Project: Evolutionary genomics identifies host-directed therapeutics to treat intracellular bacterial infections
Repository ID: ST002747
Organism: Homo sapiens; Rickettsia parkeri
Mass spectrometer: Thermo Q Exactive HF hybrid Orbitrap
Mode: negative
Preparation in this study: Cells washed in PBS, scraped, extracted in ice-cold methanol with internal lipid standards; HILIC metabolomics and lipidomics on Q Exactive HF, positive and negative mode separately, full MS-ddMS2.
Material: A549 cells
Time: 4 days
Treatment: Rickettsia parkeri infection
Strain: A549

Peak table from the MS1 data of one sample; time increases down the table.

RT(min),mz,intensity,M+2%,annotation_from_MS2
5.82,748.5298,7.4e7,-,C43H76NO7P [M-H]-
5.84,672.4985,2.1e7,12,
5.86,702.5080,2.5e6,11,C38H74NO8P [M-H]-
5.86,915.5981,2.1e6,-,PI 40:3; C49H89O13P [M-H]-
5.87,818.5932,1.8e8,14,
5.87,698.5140,1.2e8,11,C39H74NO7P [M-H]-
5.87,804.5777,9.8e7,15,PC 34:1; C42H82NO8P [M+HCOO]-
5.87,724.5294,6.3e7,12,C41H76NO7P [M-H]-
5.87,801.5782,1.4e7,-,
5.87,1578.1683,7.4e6,56,
5.87,760.5303,6.6e6,-,
5.87,1564.1533,4.7e6,52,
5.87,778.5384,4.0e6,15,
5.87,744.5546,3.5e6,10,
5.87,714.5087,2.7e6,-,PE 34:2; C39H74NO8P [M-H]-
5.88,728.5245,7.1e6,11,PE 35:2; C40H76NO8P [M-H]-
5.88,301.7944,2.1e6,-,
5.89,740.5249,5.2e7,12,PE 36:3; C41H76NO8P [M-H]-
5.89,790.5408,4.0e7,15,
5.89,710.5140,3.8e7,12,
5.89,750.5430,2.4e7,12,
5.90,1590.1696,1.8e6,53,
5.93,736.5300,7.4e6,16,
5.93,868.6088,3.5e6,-,PC 38:4; C46H84NO8P [M+CH3COO]-
5.94,830.5933,4.0e7,-,PC 36:2; C44H84NO8P [M+HCOO]-
5.95,844.6086,6.8e7,16,PC 36:2; C44H84NO8P [M+CH3COO]-
5.95,827.5942,5.3e6,-,
5.95,774.5447,4.7e6,-,C45H78NO7P [M-H]-
5.96,832.5998,5.6e6,-,
5.96,690.5088,4.3e6,-,PE 32:0; C37H74NO8P [M-H]-
5.96,710.3156,2.1e6,11,
5.96,596.5267,6.6e7,9,C36H70NO5-
5.96,582.5110,3.9e7,9,C35H68NO5-
5.96,579.5113,1.5e7,9,
5.96,536.5051,1.2e7,7,
5.98,599.5011,2.3e6,-,
5.99,381.3738,2.1e6,-,
6.02,826.5986,1.9e6,-,
6.05,816.5770,3.6e6,-,PS 38:1; C44H84NO10P [M-H]-
6.05,716.5250,7.0e7,11,
6.06,870.6245,4.6e6,16,PC 38:3; C46H86NO8P [M+CH3COO]-
6.06,856.6078,3.3e6,18,PC 38:3; C46H86NO8P [M+HCOO]-
6.07,1484.0720,2.2e6,-,
6.07,563.3421,2.1e6,18,
6.11,766.5406,1.7e8,13,
6.11,776.5829,4.6e6,-,PC O-32:1; C40H80NO7P [M+CH3COO]-
6.11,1534.0854,4.4e6,55,
6.11,1510.0861,3.1e6,45,
6.11,762.5695,2.8e6,-,
6.11,842.5926,4.4e6,-,PS 40:2; C46H86NO10P [M-H]-
6.12,742.5409,5.6e7,12,
6.12,793.5590,1.8e6,-,
6.13,664.3100,1.7e7,7,
6.14,792.5559,3.4e6,-,PE 40:5; C45H80NO8P [M-H]-
6.15,828.6144,5.1e6,-,C44H84NO7P [M+CH3COO]-
6.15,621.4746,4.7e6,-,
6.16,814.5984,3.3e6,-,C44H84NO7P [M+HCOO]-
6.16,607.4589,3.7e6,14,
6.17,802.5984,1.4e7,-,
6.17,788.5826,8.3e6,-,
6.17,595.5429,7.8e6,8,
6.18,578.5275,1.9e6,-,
6.19,581.5271,6.6e6,8,
6.19,854.6292,2.5e6,-,C46H86NO7P [M+CH3COO]-
6.20,778.5981,2.1e7,14,C40H82NO7P [M+CH3COO]-
6.20,764.5826,1.4e7,12,
6.20,775.5489,9.6e6,-,
6.20,584.5267,3.5e6,9,
6.20,761.5827,2.1e6,-,
6.20,598.5424,5.4e6,10,
6.22,774.5456,1.9e7,-,
6.22,852.6140,2.0e6,-,
6.23,724.5302,8.2e7,12,
6.25,787.5987,3.6e6,-,
6.25,754.5398,2.7e6,-,PE 37:3; C42H78NO8P [M-H]-
6.27,804.6141,4.3e7,14,
6.27,790.5984,2.7e7,13,
6.28,605.4798,1.9e6,11,
6.32,1466.9109,1.9e6,39,
6.33,830.6300,1.2e7,15,C44H86NO7P [M+CH3COO]-
6.33,816.6144,7.7e6,14,C44H86NO7P [M+HCOO]-
6.33,854.6300,3.0e6,-,
6.33,840.6145,2.0e6,-,
6.36,792.5566,3.6e6,-,PE 40:5; C45H80NO8P [M-H]-
6.37,1263.8311,2.9e6,31,
6.37,421.4053,2.1e6,-,
6.37,700.5300,1.1e8,11,C39H75NO7P-
6.37,804.2946,1.9e6,-,
6.39,818.3101,4.5e6,8,
6.40,730.5406,5.0e6,12,PE 35:1; C40H78NO8P [M-H]-
6.40,1452.0808,2.6e6,46,
6.40,750.5456,1.0e8,13,C43H78NO7P [M-H]-
6.40,395.3893,1.3e7,5,
6.40,738.5460,2.4e6,-,C42H78NO7P [M-H]-
6.41,856.6069,2.2e6,-,C46H86NO8P [M+HCOO]-
6.42,870.6246,3.7e6,-,PC 38:3; C46H86NO8P [M+CH3COO]-
6.43,727.5491,1.3e7,-,
6.43,768.5560,8.6e6,13,PE 38:3; C43H80NO8P [M-H]-
6.43,776.5611,4.5e6,15,C45H79NO7P-
6.45,726.5457,2.6e7,-,C41H78NO7P [M-H]-
6.45,728.5548,3.6e6,-,
6.46,820.6092,8.8e6,15,PC 34:0; C42H84NO8P [M+CH3COO]-
6.47,806.5931,5.9e6,14,
6.47,703.5450,2.8e6,6,
6.54,753.5643,4.7e6,6,
6.54,869.6769,4.2e6,16,
6.54,855.6650,2.2e6,-,SM 42:3;O2; C47H91N2O6P [M+HCOO]-
6.54,846.6245,5.5e7,15,PC 36:1; C44H86NO8P [M+CH3COO]-
6.54,832.6094,3.4e7,15,
6.56,829.6097,4.5e6,-,
6.56,738.5457,4.2e6,14,
6.58,768.5563,5.3e7,13,PE 38:3; C43H80NO8P [M-H]-
6.58,794.5720,3.2e6,15,PE 40:4; C45H82NO8P [M-H]-
6.58,1556.1636,1.8e6,52,
6.59,565.5320,2.5e6,7,
6.59,625.5059,2.4e6,11,
6.60,582.5475,1.0e7,9,
6.60,568.5317,7.3e6,8,
6.64,872.6399,1.2e7,17,PC 38:2; C46H88NO8P [M+CH3COO]-
6.64,718.5407,1.1e7,11,PE 34:0; C39H78NO8P [M-H]-
6.64,844.6083,8.8e6,-,PS 40:1; C46H88NO10P [M-H]-
6.64,870.6250,6.7e6,-,PS 42:2; C48H90NO10P [M-H]-
6.64,858.6237,6.1e6,21,PC 38:2; C46H88NO8P [M+HCOO]-
6.64,856.6453,3.8e6,-,C46H88NO7P [M+CH3COO]-
6.64,802.5771,3.4e6,13,
6.64,842.6303,2.3e6,-,
6.64,701.5372,1.8e6,-,
6.65,776.5614,1.5e7,-,C45H80NO7P [M-H]-
6.65,741.3218,5.1e6,10,
6.66,627.5331,5.3e6,11,
6.66,651.5217,4.5e6,12,
6.66,738.3475,3.0e6,10,
6.66,637.5056,2.4e6,14,
6.66,610.5425,2.0e6,12,C37H72NO5-
6.67,624.5582,3.0e6,12,C38H74NO5-
6.67,869.6787,2.7e6,18,
6.71,746.5625,1.3e7,-,
6.71,753.5641,8.3e6,-,
6.72,714.5457,2.3e6,-,
6.73,1490.1173,3.9e6,48,
6.73,744.5566,1.1e8,-,
6.73,752.5608,1.8e7,-,C43H80NO7P [M-H]-
6.74,747.5655,2.4e6,-,
6.77,794.5720,2.7e6,-,PE 40:4; C45H82NO8P [M-H]-
6.78,857.6796,2.2e6,19,
6.81,820.5876,2.9e6,17,PE 42:5; C47H84NO8P [M-H]-
6.82,770.5718,1.0e7,-,PE 38:2; C43H82NO8P [M-H]-
6.83,856.6456,2.9e6,-,
6.83,842.6304,1.9e6,-,
6.84,692.3413,2.6e7,8,
6.84,830.6300,1.0e7,-,C44H86NO7P [M+CH3COO]-
6.84,816.6142,6.7e6,-,C44H86NO7P [M+HCOO]-
6.84,755.5765,1.9e6,9,
6.86,778.5768,6.9e6,22,
6.87,806.6297,9.2e6,-,C42H86NO7P [M+CH3COO]-
6.88,792.6140,5.9e6,14,C43H87NO9P-
6.90,752.5614,4.8e7,13,
6.91,609.5584,5.3e6,9,
6.92,623.5742,6.2e6,11,
6.92,529.4632,7.6e6,7,
6.92,626.5487,5.0e6,10,
6.97,832.6457,1.4e7,15,
6.97,818.6301,9.1e6,14,
6.99,702.5459,1.9e6,-,
7.04,728.5616,4.4e7,12,C41H79NO7P-
7.04,844.6461,1.9e6,11,
7.07,796.5876,5.5e6,14,PE 40:3; C45H84NO8P [M-H]-
7.08,778.5768,4.0e6,-,C45H82NO7P [M-H]-
7.11,871.6928,4.3e7,17,
7.11,857.6774,2.8e7,17,SM 42:2;O2; C47H93N2O6P [M+HCOO]-
7.11,854.6774,2.6e6,-,
7.12,797.6514,1.8e6,-,
7.14,831.6619,8.0e6,18,
7.15,845.6777,1.2e7,17,
7.16,529.4631,7.9e7,8,
7.17,754.5770,9.3e6,-,C43H82NO7P [M-H]-
7.18,875.6581,2.3e6,-,
7.19,897.7093,1.8e6,-,
7.20,423.4210,5.7e6,5,
7.21,874.6566,5.2e6,-,PC 38:1; C46H90NO8P [M+CH3COO]-
7.21,861.6421,3.5e6,-,
7.21,860.6402,3.5e6,-,
7.22,798.6469,2.1e6,-,
7.22,844.6527,2.0e6,-,
7.25,872.6406,3.9e6,-,
7.25,900.6720,3.9e6,19,PC 40:2; C48H92NO8P [M+CH3COO]-
7.25,886.6546,2.5e6,-,
7.26,756.5891,2.1e6,11,
7.28,653.5375,6.9e6,-,
7.29,639.5217,3.5e6,10,
7.29,686.5379,2.7e6,12,
7.29,656.5122,2.3e6,-,
7.29,636.5221,2.0e6,8,
7.29,629.4928,1.9e6,37,
7.30,703.5532,7.4e6,-,
7.30,689.5374,4.9e6,16,
7.30,654.5401,2.8e6,-,
7.30,706.5279,2.4e6,24,
7.30,723.5909,2.2e6,15,
7.31,887.6584,5.7e6,17,
